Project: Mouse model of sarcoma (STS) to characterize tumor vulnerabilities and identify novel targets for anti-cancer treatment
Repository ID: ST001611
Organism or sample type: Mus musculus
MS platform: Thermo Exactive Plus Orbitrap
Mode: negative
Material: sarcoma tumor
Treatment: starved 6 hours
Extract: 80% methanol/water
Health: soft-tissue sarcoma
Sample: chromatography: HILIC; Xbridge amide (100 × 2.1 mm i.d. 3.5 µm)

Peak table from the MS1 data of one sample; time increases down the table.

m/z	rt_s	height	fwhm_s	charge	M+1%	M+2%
178.945	498	5.8e4	9	-	-	-
433.147	498	4.4e4	7	-	-	-
244.059	498	3.8e4	11	-	-	-
302.147	498	3.7e4	6	-	-	-
172.958	498	3.5e4	19	-	-	-
180.941	498	2.9e4	9	-	-	-
238.911	498	2.9e4	8	-	-	-
152.927	498	2.1e4	16	-	-	-
134.973	498	2.0e4	15	-	-	-
200.955	498	2.0e4	14	-	-	-
147.041	498	1.9e4	8	-	-	-
232.975	498	1.7e4	19	-	-	-
194.982	498	1.5e4	5	-	-	-
228.064	498	1.3e4	8	-	-	-
270.003	498	1.2e4	8	-	-	-
663.201	498	1.2e4	5	-	-	-
210.959	498	1.1e4	5	-	-	-
120.017	498	9.3e3	7	-	-	-
127.015	498	8.5e3	5	-	-	-
144.067	498	7.8e3	7	-	-	-
196.994	498	7.4e3	5	-	-	-
280.104	500	2.1e5	8	-	-	-
370.174	500	3.6e4	5	-	-	-
317.147	500	3.1e4	5	-	-	-
154.947	500	1.9e4	18	-	-	-
176.949	500	1.7e4	7	-	-	-
252.970	500	1.4e4	16	-	-	-
270.121	500	1.4e4	5	-	-	-
349.144	500	1.1e4	5	-	-	-
160.019	500	9.4e3	7	-	-	-
213.144	500	8.4e3	8	-	-	-
297.194	500	7.9e3	5	-	-	-
119.017	501	1.9e5	32	-	-	-
274.141	501	1.4e5	7	-	-	-
241.094	501	4.1e4	7	-	-	-
258.182	501	3.9e4	5	-	-	-
283.142	501	3.2e4	6	-	-	-
118.041	501	1.5e4	9	-	-	-
163.099	502	1.3e5	7	-	-	-
266.088	502	1.1e5	7	-	-	-
